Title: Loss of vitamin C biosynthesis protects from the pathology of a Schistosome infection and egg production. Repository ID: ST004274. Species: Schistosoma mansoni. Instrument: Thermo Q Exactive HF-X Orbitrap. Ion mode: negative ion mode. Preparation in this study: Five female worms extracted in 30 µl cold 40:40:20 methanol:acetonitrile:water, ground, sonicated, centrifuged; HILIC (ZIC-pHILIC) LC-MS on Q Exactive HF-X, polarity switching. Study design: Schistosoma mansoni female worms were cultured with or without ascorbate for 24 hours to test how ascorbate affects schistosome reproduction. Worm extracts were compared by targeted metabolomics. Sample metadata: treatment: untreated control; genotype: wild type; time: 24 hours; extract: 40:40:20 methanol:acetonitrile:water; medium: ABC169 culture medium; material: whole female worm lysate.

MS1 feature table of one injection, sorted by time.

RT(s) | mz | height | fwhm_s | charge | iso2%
67 | 489.277 | 2.4e6 | 7 | - | -
67 | 139.040 | 2.3e6 | 11 | - | -
67 | 641.405 | 2.2e6 | 10 | - | -
67 | 326.315 | 2.1e6 | 12 | - | -
67 | 341.306 | 2.0e6 | 10 | - | -
67 | 312.299 | 2.0e6 | 12 | - | -
67 | 416.022 | 2.0e6 | 8 | - | -
67 | 300.939 | 1.9e6 | 7 | - | -
67 | 321.211 | 1.8e6 | 12 | - | -
67 | 567.535 | 1.7e6 | 10 | - | -
67 | 371.120 | 1.6e6 | 5 | - | -
67 | 281.212 | 1.6e6 | 10 | - | -
67 | 383.353 | 1.4e6 | 5 | - | -
67 | 281.143 | 1.2e6 | 6 | - | -
68 | 224.028 | 2.6e6 | 10 | - | -
68 | 279.164 | 2.4e6 | 6 | - | -
68 | 309.175 | 2.3e6 | 10 | - | -
68 | 421.227 | 2.1e6 | 6 | - | -
68 | 168.147 | 2.1e6 | 12 | - | -
68 | 70.818 | 1.9e6 | 14 | - | -
68 | 225.025 | 1.8e6 | 8 | - | -
68 | 641.419 | 1.8e6 | 5 | - | -
68 | 251.132 | 1.7e6 | 5 | - | -
68 | 259.111 | 1.6e6 | 7 | - | -
68 | 77.831 | 1.5e6 | 5 | - | -
68 | 237.150 | 1.5e6 | 14 | - | -
68 | 353.270 | 1.4e6 | 7 | - | -
68 | 77.887 | 1.2e6 | 10 | - | -
69 | 223.134 | 3.2e6 | 9 | - | -
69 | 319.228 | 3.1e6 | 10 | - | -
69 | 249.153 | 2.6e6 | 8 | - | -
69 | 504.177 | 2.6e6 | 10 | - | -
69 | 309.153 | 2.6e6 | 11 | - | -
69 | 307.159 | 2.5e6 | 5 | - | -
69 | 313.275 | 2.4e6 | 8 | - | -
69 | 307.195 | 2.3e6 | 10 | - | -
69 | 341.270 | 2.0e6 | 8 | - | -
69 | 240.059 | 2.0e6 | 10 | - | -
69 | 337.184 | 1.9e6 | 12 | - | -
69 | 409.405 | 1.8e6 | 10 | - | -
69 | 381.374 | 1.7e6 | 10 | - | -
69 | 323.190 | 1.6e6 | 7 | - | -
69 | 300.491 | 1.6e6 | 21 | - | -
69 | 327.291 | 1.4e6 | 7 | - | -
69 | 225.008 | 1.2e6 | 15 | - | -
70 | 283.228 | 3.1e6 | 9 | - | -
70 | 96.960 | 3.0e6 | 7 | - | -
70 | 353.215 | 2.4e6 | 11 | - | -
70 | 235.134 | 2.3e6 | 10 | - | -
70 | 417.211 | 2.2e6 | 8 | - | -
70 | 267.197 | 2.0e6 | 11 | - | -
70 | 301.217 | 1.8e6 | 14 | - | -
70 | 283.119 | 1.6e6 | 14 | - | -
70 | 237.222 | 1.6e6 | 11 | - | -
70 | 163.061 | 9.7e5 | 10 | - | -
71 | 251.129 | 2.4e6 | 11 | - | -
71 | 258.240 | 2.0e6 | 8 | - | -
72 | 166.040 | 2.7e6 | 6 | - | -
72 | 861.549 | 2.4e6 | 7 | 1 | -
72 | 299.027 | 2.0e6 | 10 | - | -
72 | 840.575 | 2.0e6 | 19 | - | -
72 | 421.281 | 1.8e6 | 7 | - | -
72 | 379.133 | 1.6e6 | 7 | - | -
72 | 335.223 | 1.4e6 | 10 | - | -
72 | 329.233 | 1.3e6 | 12 | - | -
72 | 276.111 | 1.2e6 | 9 | - | -
72 | 223.170 | 1.1e6 | 8 | - | -
72 | 205.105 | 1.0e6 | 15 | - | -
73 | 149.009 | 2.9e6 | 9 | - | -
73 | 265.181 | 2.1e6 | 11 | - | -
73 | 285.243 | 2.0e6 | 10 | - | -
73 | 181.160 | 2.0e6 | 12 | - | -
73 | 239.165 | 1.9e6 | 12 | - | -
73 | 367.065 | 1.8e6 | 8 | - | -
73 | 283.155 | 1.7e6 | 15 | - | -
73 | 397.307 | 1.7e6 | 7 | - | -
73 | 285.171 | 1.4e6 | 10 | - | -
73 | 461.181 | 1.4e6 | 16 | - | -
73 | 222.158 | 1.3e6 | 11 | - | -
74 | 834.529 | 2.4e6 | 12 | - | -
74 | 300.493 | 1.2e6 | 8 | - | -
76 | 197.118 | 3.1e6 | 9 | - | -
76 | 835.533 | 3.0e6 | 10 | - | -
76 | 241.108 | 2.6e6 | 8 | - | -
76 | 201.150 | 2.4e6 | 9 | - | -
76 | 184.142 | 2.1e6 | 7 | - | -
76 | 301.202 | 1.8e6 | 8 | - | -
76 | 327.218 | 1.4e6 | 8 | - | -
76 | 267.160 | 1.4e6 | 10 | - | -
76 | 818.593 | 1.2e6 | 12 | - | -
76 | 299.186 | 1.2e6 | 12 | - | -
76 | 287.187 | 1.2e6 | 10 | - | -
77 | 257.139 | 3.2e6 | 11 | - | -
77 | 87.009 | 3.1e6 | 5 | - | -
77 | 255.161 | 3.0e6 | 9 | - | -
77 | 125.097 | 3.0e6 | 6 | - | -
77 | 271.192 | 2.7e6 | 7 | - | -
77 | 269.176 | 2.6e6 | 9 | - | -
77 | 97.066 | 1.9e6 | 12 | - | -
77 | 165.092 | 1.9e6 | 3 | - | -
77 | 191.108 | 1.5e6 | 16 | - | -
77 | 201.023 | 1.5e6 | 8 | - | -
77 | 353.233 | 1.4e6 | 5 | - | -
77 | 369.301 | 1.3e6 | 8 | - | -
78 | 497.167 | 3.2e6 | 6 | - | -
78 | 277.156 | 3.1e6 | 3 | - | -
78 | 177.092 | 3.0e6 | 5 | - | -
78 | 151.040 | 2.0e6 | 5 | - | -
78 | 179.071 | 1.9e6 | 5 | - | -
78 | 167.071 | 1.9e6 | 7 | - | -
78 | 271.155 | 1.9e6 | 11 | - | -
78 | 287.223 | 1.6e6 | 11 | - | -
78 | 327.254 | 1.6e6 | 15 | - | -
78 | 171.066 | 1.5e6 | 7 | - | -
78 | 257.176 | 1.5e6 | 14 | - | -
78 | 127.040 | 1.5e6 | 7 | - | -
78 | 267.124 | 1.4e6 | 10 | - | -
78 | 259.119 | 1.3e6 | 3 | - | -
78 | 259.155 | 1.1e6 | 9 | - | -
78 | 211.098 | 9.8e5 | 10 | - | -
78 | 139.076 | 9.5e5 | 10 | - | -
79 | 462.299 | 3.2e6 | 5 | - | -
79 | 173.082 | 3.2e6 | 5 | - | -
79 | 524.299 | 2.8e6 | 7 | - | -
79 | 580.362 | 2.7e6 | 7 | - | -
79 | 163.076 | 2.6e6 | 6 | - | -
79 | 203.129 | 2.5e6 | 6 | - | -
79 | 506.325 | 2.4e6 | 5 | - | -
79 | 153.056 | 2.1e6 | 9 | - | -
79 | 195.066 | 2.1e6 | 9 | - | -
79 | 585.341 | 2.1e6 | 5 | - | -
79 | 435.251 | 2.1e6 | 7 | - | -
79 | 183.103 | 2.0e6 | 8 | - | -
79 | 189.113 | 2.0e6 | 3 | - | -
79 | 153.092 | 1.9e6 | 5 | - | -
79 | 452.278 | 1.7e6 | 7 | - | -
79 | 217.108 | 1.7e6 | 8 | - | -
79 | 225.113 | 1.2e6 | 10 | - | -
79 | 229.108 | 1.2e6 | 5 | - | -
79 | 437.268 | 1.1e6 | 7 | - | -
79 | 620.292 | 1.1e6 | 5 | - | -
79 | 437.277 | 9.9e5 | 3 | - | -
79 | 228.160 | 9.5e5 | 3 | - | -
79 | 236.093 | 9.1e5 | 5 | - | -
80 | 113.061 | 3.3e6 | 9 | - | -
80 | 203.093 | 3.2e6 | 5 | - | -
80 | 131.071 | 3.1e6 | 3 | - | -
80 | 159.103 | 2.7e6 | 6 | - | -
80 | 135.016 | 2.5e6 | 3 | - | -
80 | 409.236 | 1.3e6 | 7 | - | -
80 | 107.050 | 1.2e6 | 9 | - | -
80 | 259.076 | 1.1e6 | 3 | - | -
80 | 224.166 | 1.1e6 | 3 | - | -
80 | 186.113 | 1.0e6 | 3 | - | -
80 | 113.024 | 9.7e5 | 10 | - | -
80 | 135.049 | 9.3e5 | 6 | - | -
80 | 258.145 | 8.8e5 | 7 | - | -
80 | 111.081 | 8.0e5 | 7 | - | -
80 | 158.082 | 6.5e5 | 3 | - | -
80 | 161.061 | 4.8e5 | 6 | - | -
80 | 135.036 | 4.4e5 | 6 | - | -
81 | 135.075 | 1.7e6 | 7 | - | -
81 | 217.119 | 1.6e6 | 10 | - | -
81 | 102.056 | 1.5e6 | 5 | - | -
81 | 608.393 | 1.3e6 | 7 | - | -
81 | 169.098 | 1.2e6 | 14 | - | -
81 | 143.035 | 1.1e6 | 9 | - | -
81 | 135.048 | 1.1e6 | 12 | - | -
81 | 146.025 | 1.0e6 | 9 | - | -
81 | 225.088 | 9.7e5 | 8 | - | -
81 | 141.019 | 3.7e5 | 5 | - | -
82 | 250.145 | 9.9e5 | 14 | - | -
82 | 122.025 | 3.4e5 | 11 | - | -
86 | 166.054 | 2.2e6 | 14 | - | -
86 | 135.016 | 1.6e6 | 3 | - | -
86 | 178.051 | 1.2e6 | 8 | - | -
86 | 233.104 | 1.0e6 | 8 | - | -
86 | 244.130 | 7.5e5 | 10 | - | -
86 | 135.050 | 4.5e5 | 8 | - | -
86 | 94.030 | 4.1e5 | 9 | - | -
86 | 295.264 | 2.8e5 | 8 | - | -
86 | 277.145 | 2.7e5 | 10 | - | -
86 | 253.131 | 2.7e5 | 10 | - | -
86 | 207.167 | 2.6e5 | 10 | - | -
86 | 173.093 | 2.5e5 | 6 | - | -
86 | 327.181 | 2.2e5 | 10 | - | -
86 | 127.015 | 2.1e5 | 7 | - | -
86 | 365.343 | 2.1e5 | 8 | - | -
87 | 179.056 | 1.4e6 | 10 | - | -
87 | 239.077 | 8.6e5 | 31 | - | -
87 | 161.045 | 3.7e5 | 8 | - | -
87 | 154.051 | 2.8e5 | 7 | - | -
87 | 894.622 | 2.1e5 | 8 | - | -
87 | 125.035 | 1.7e5 | 9 | - | -
87 | 224.028 | 1.6e5 | 7 | - | -
87 | 311.099 | 1.3e5 | 8 | - | -
87 | 193.062 | 1.3e5 | 23 | - | -
88 | 255.228 | 2.4e6 | 6 | - | -
88 | 844.607 | 2.3e5 | 8 | - | -
88 | 112.040 | 2.1e5 | 40 | - | -
